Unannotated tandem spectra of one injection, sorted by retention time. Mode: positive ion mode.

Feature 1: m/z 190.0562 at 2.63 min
89.042   6.1
104.053   3.4
116.053   22.3
117.057   2.1
142.070   2.3
144.048   26.8
146.063   6.2
162.058   100.0
163.062   7.9
190.053   3.2

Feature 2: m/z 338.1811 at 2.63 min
72.086   23.2
86.101   21.2
110.075   25.5
120.084   30.2
130.090   16.8
136.079   100.0
165.058   40.2
182.085   49.4
193.101   18.8
239.106   27.1

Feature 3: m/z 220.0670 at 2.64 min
103.058   21.7
104.053   34.5
105.061   51.7
120.084   31.2
133.056   100.0
144.083   49.2
145.087   67.3
160.041   26.4
161.052   92.2
178.054   46.1

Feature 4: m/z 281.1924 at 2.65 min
86.101   23.9
130.090   4.1
136.079   4.7
137.063   100.0
138.067   10.8
147.115   4.4
179.072   6.0
193.136   5.3
225.079   4.1
264.163   5.8

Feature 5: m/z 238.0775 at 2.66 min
105.062   12.9
120.083   8.0
133.056   51.9
134.101   10.3
160.043   10.3
161.051   100.0
162.057   16.2
164.038   8.7
176.074   32.7
178.053   67.6

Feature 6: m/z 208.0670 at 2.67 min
116.053   12.5
134.064   15.8
144.048   25.6
148.043   6.8
162.059   100.0
163.061   6.7

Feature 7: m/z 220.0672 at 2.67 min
103.059   14.4
104.054   14.7
105.061   38.8
120.084   21.2
133.056   100.0
135.036   26.7
160.044   19.4
161.050   80.5
176.074   15.4
178.053   34.1

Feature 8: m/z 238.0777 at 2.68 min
105.062   12.8
133.056   52.0
134.062   6.3
146.027   6.6
160.043   13.4
161.050   100.0
162.058   26.5
164.039   5.8
176.074   32.7
178.053   68.6

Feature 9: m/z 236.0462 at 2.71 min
105.061   15.1
116.053   14.0
133.055   47.9
134.064   20.6
144.048   23.6
161.051   99.6
162.058   100.0
176.073   36.5
178.052   50.7
208.008   12.8

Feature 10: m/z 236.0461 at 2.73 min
107.053   13.3
116.052   14.9
133.056   10.0
134.063   12.8
144.050   19.8
161.050   28.9
162.058   100.0
163.064   10.0
176.072   11.6
178.053   22.6

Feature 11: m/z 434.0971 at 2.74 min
162.058   51.1
163.061   5.3
190.053   10.9
208.063   18.4
230.045   100.0
231.048   4.8
246.009   3.6
264.020   8.8
282.031   24.5
300.042   3.8

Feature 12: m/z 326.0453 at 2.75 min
162.058   30.3
233.039   100.0
246.047   81.8
260.025   31.3
261.034   67.6
264.004   29.4
265.010   25.9
279.998   91.5
295.020   42.0
308.030   70.3

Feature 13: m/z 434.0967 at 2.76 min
162.058   57.8
163.061   6.3
190.053   11.9
208.063   16.5
230.045   100.0
231.049   4.3
246.010   3.9
264.021   11.6
282.031   28.0
300.043   5.5

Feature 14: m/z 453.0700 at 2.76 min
86.101   59.2
110.075   12.0
162.059   39.3
208.065   14.2
244.132   19.9
245.188   100.0
246.014   13.7
246.194   11.2
264.019   20.6
282.032   46.2

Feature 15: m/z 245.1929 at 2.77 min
69.075   9.1
84.086   8.4
86.101   100.0
120.084   10.1
144.049   7.6
162.058   65.4
210.046   12.1
220.030   11.1
228.056   7.6
238.040   14.8

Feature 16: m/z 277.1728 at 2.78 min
70.071   100.0
84.085   20.4
107.054   18.7
110.074   19.9
112.090   51.9
120.084   46.9
130.092   21.1
136.080   21.0
146.064   19.9
162.059   20.6

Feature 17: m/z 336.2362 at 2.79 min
72.086   31.2
86.101   16.7
100.080   100.0
107.054   39.8
136.080   24.0
171.153   34.9
188.179   21.6
206.119   36.5
220.136   36.6
319.206   28.6

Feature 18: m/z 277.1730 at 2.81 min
70.070   100.0
84.084   16.6
86.101   17.2
107.053   22.2
110.075   33.5
112.091   72.0
120.084   34.8
130.089   24.4
136.079   19.4
146.063   28.3

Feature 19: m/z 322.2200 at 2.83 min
110.075   12.1
151.126   100.0
152.129   10.9
234.199   12.3
235.183   41.8
276.209   26.4
278.225   86.8
279.229   16.4
280.169   10.7
280.204   37.6

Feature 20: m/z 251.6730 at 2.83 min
84.049   32.9
84.085   58.2
86.100   100.0
110.075   25.4
120.085   18.7
130.090   50.1
147.119   18.9
151.030   21.3
175.123   20.2
249.161   24.8

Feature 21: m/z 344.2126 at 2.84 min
84.086   32.9
86.101   87.3
110.075   100.0
129.106   26.4
130.089   34.0
141.105   32.6
147.116   33.7
155.121   35.7
200.143   29.0
262.143   28.6

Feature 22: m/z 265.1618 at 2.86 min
72.085   19.5
103.058   12.0
116.074   17.7
117.037   9.7
120.084   100.0
121.087   8.1
145.032   32.3
149.063   9.3
166.089   9.8
177.058   37.5

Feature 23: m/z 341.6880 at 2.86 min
84.086   9.5
86.101   27.7
110.075   100.0
156.080   8.7
207.090   7.6
221.104   11.1
252.112   7.5
267.114   9.0
306.123   8.8
324.133   12.6

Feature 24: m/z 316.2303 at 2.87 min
72.086   12.6
86.100   15.1
110.075   12.8
171.153   10.9
173.131   11.4
231.079   32.7
259.121   35.1
277.132   100.0
284.117   16.8
302.127   38.2

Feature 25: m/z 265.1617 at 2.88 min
70.070   4.5
72.086   18.8
103.058   10.2
116.074   16.0
120.085   100.0
121.088   8.4
166.090   7.9
177.063   4.9
221.059   5.1
247.074   2.9

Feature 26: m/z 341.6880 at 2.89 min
86.101   28.3
110.075   100.0
130.090   9.1
147.117   13.4
167.074   8.8
221.106   13.9
253.096   9.0
267.110   10.7
306.123   14.3
324.133   14.7

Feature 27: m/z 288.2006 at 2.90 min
70.070   30.7
86.100   100.0
110.075   35.0
116.074   47.1
120.084   47.1
129.107   58.3
130.090   43.7
143.122   58.0
147.116   27.4
156.083   32.9

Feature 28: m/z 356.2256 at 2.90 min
70.070   17.3
84.049   21.7
86.100   26.3
110.075   100.0
129.106   19.2
156.080   53.4
182.132   39.1
183.115   37.6
310.216   36.9
354.202   18.1

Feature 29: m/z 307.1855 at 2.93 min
70.070   100.0
86.101   52.9
110.075   64.6
112.091   91.0
128.074   30.7
137.063   29.6
170.100   70.2
175.122   21.4
203.037   29.7
221.047   24.9

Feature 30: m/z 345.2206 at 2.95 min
86.100   48.5
110.075   24.0
127.089   60.8
132.048   33.5
141.106   86.4
152.074   41.8
169.100   50.2
186.127   100.0
201.128   27.9
330.122   43.3

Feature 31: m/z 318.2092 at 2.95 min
72.085   15.3
86.101   23.4
102.096   55.1
114.095   13.5
123.120   17.6
128.112   11.0
159.116   100.0
173.132   31.5
277.131   11.6
316.215   11.5

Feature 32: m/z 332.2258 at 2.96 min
72.086   9.8
74.065   7.7
101.075   13.4
105.061   16.5
128.110   22.3
129.106   9.3
132.048   57.1
173.132   100.0
244.110   17.6
330.121   21.7

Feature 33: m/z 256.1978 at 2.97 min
84.086   3.9
94.069   3.9
96.085   5.5
120.084   4.6
122.100   4.4
220.172   57.5
221.175   7.0
225.057   4.1
238.183   100.0
239.185   12.6

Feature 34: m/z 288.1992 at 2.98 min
72.086   33.3
86.101   32.6
110.074   7.9
120.085   7.6
129.106   100.0
130.110   6.1
132.105   12.2
143.121   19.0
157.101   5.9
170.099   10.1

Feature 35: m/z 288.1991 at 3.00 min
72.085   44.1
86.101   46.3
110.076   26.3
120.084   12.4
129.106   100.0
132.105   15.7
143.121   31.9
170.100   54.6
180.084   17.5
216.104   13.3

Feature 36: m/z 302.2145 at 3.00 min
72.086   65.0
84.085   24.5
86.100   100.0
110.075   38.8
132.105   31.2
143.122   84.9
157.136   47.0
195.095   53.3
197.012   24.5
236.004   34.3

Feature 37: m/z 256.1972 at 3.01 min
84.086   18.0
110.075   20.0
112.116   10.4
120.085   18.9
130.089   9.3
220.173   75.4
221.175   12.0
225.057   24.8
238.183   100.0
239.185   11.1

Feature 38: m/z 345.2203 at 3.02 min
72.086   47.9
86.101   53.0
127.091   24.4
141.105   39.6
142.090   33.3
166.089   42.9
169.100   33.1
187.111   100.0
201.127   28.5
212.095   35.9

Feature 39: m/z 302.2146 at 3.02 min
72.085   56.0
86.101   100.0
120.085   36.3
132.106   56.7
143.122   77.1
157.137   56.2
196.008   45.5
197.014   53.4
236.005   72.7
237.000   60.2

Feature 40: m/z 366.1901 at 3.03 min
86.101   34.9
146.064   69.0
157.068   38.8
159.071   55.8
174.059   51.5
258.094   50.0
276.106   33.7
286.088   64.6
304.100   69.8
321.126   100.0

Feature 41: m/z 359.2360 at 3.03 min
86.101   100.0
109.105   26.3
110.075   43.3
129.107   28.7
130.091   34.7
183.116   53.2
197.084   29.2
197.133   43.0
228.136   34.5
242.153   44.2

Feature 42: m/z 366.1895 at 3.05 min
86.101   29.6
146.064   85.6
157.068   40.1
159.071   66.9
174.059   64.9
244.078   26.7
258.095   64.5
286.089   63.6
304.099   81.5
321.126   100.0

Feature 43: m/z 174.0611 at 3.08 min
91.059   10.9
104.054   9.8
105.048   4.0
117.060   4.6
118.069   8.0
128.053   100.0
129.050   14.2
132.048   33.3
146.063   74.4
147.066   4.3

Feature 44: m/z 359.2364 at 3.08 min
72.086   74.6
86.100   91.2
102.060   37.6
117.106   37.0
132.106   55.7
183.116   37.1
197.132   100.0
201.126   53.7
242.153   94.8
243.137   68.9

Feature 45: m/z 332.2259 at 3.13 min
72.086   46.5
74.066   32.8
86.100   81.1
123.047   59.4
128.111   46.7
132.106   43.2
173.131   40.2
175.078   100.0
187.147   36.0
233.151   71.8

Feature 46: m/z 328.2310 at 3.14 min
70.070   50.1
86.100   21.4
110.075   8.0
120.084   12.9
169.137   28.5
182.052   27.9
208.031   25.1
215.142   100.0
216.144   8.5
229.159   14.9

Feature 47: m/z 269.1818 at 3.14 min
93.075   56.7
105.074   89.8
107.090   66.9
109.105   62.0
120.085   69.9
133.104   100.0
135.084   54.8
147.119   69.8
173.136   65.3
179.109   68.9

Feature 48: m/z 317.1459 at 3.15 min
86.101   22.1
110.075   17.0
120.085   25.6
123.047   95.6
130.090   10.9
137.064   10.7
149.063   44.9
160.055   12.0
163.079   26.2
175.078   100.0

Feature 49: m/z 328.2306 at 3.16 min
70.070   32.0
72.085   28.6
86.101   100.0
110.074   26.7
120.085   26.6
169.137   20.0
182.052   48.9
185.167   54.4
208.031   41.1
215.142   47.6

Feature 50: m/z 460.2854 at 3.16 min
86.101   63.2
120.084   26.5
130.054   30.1
147.080   52.4
173.131   100.0
201.127   55.7
242.153   18.1
243.136   16.3
260.163   24.8
263.145   16.3

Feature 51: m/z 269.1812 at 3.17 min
86.102   22.1
103.059   14.9
110.076   15.4
119.087   11.1
120.084   100.0
133.104   15.5
136.080   12.5
137.063   69.7
144.085   30.9
175.121   23.3

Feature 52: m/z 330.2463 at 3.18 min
70.069   8.6
72.086   34.8
86.101   100.0
110.076   10.5
120.084   12.9
130.090   8.5
185.168   54.4
213.162   9.6
215.141   10.1
231.173   24.9

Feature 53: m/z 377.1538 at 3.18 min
86.101   6.4
110.075   7.3
120.084   21.7
166.089   6.9
172.089   16.7
184.100   13.7
216.081   11.5
243.090   100.0
244.092   12.5
359.135   5.3

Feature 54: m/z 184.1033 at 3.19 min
81.061   9.1
94.069   8.3
96.084   28.1
97.060   11.8
106.069   11.1
110.064   55.5
110.100   7.3
124.079   100.0
136.079   9.7
138.095   37.6

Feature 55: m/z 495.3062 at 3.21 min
112.116   25.9
129.142   15.7
155.121   38.2
225.094   27.3
350.176   17.1
421.214   37.3
452.256   30.4
466.271   100.0
467.274   35.1
478.272   43.5

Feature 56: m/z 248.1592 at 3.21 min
84.086   14.4
91.059   8.5
107.053   9.6
112.116   20.6
113.074   11.4
131.053   9.5
155.121   60.7
210.071   14.6
225.094   100.0
226.097   14.4

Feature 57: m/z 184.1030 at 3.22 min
81.063   12.9
96.049   10.3
96.084   19.2
106.068   8.7
110.064   33.0
110.100   15.5
120.084   8.8
124.079   100.0
125.086   13.1
138.095   29.1

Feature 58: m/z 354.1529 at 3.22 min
120.085   29.5
130.069   74.0
136.078   25.2
150.058   88.0
152.074   100.0
159.094   24.1
163.090   45.8
225.090   42.1
249.105   28.4
281.132   40.1

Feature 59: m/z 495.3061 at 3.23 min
112.116   25.3
155.121   39.4
225.094   27.7
350.177   17.9
421.214   41.3
452.256   30.5
466.272   100.0
467.275   35.6
478.272   45.9
479.275   15.9

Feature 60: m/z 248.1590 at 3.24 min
84.085   12.6
107.053   11.4
112.116   19.3
113.075   12.2
120.060   9.7
131.053   9.7
155.121   59.5
210.071   12.7
225.094   100.0
226.097   13.2

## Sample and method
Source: Mus musculus
Instrument: impact
Sample: health: healthy; material: feces; treatment: uninfected control; latitude and longitude as deposited: 32.84 N, 117.26 W; infection phase: post; extract: 50% methanol; time: day 49 post-infection; method: LC-MS C18 positive ESI, maXis Impact
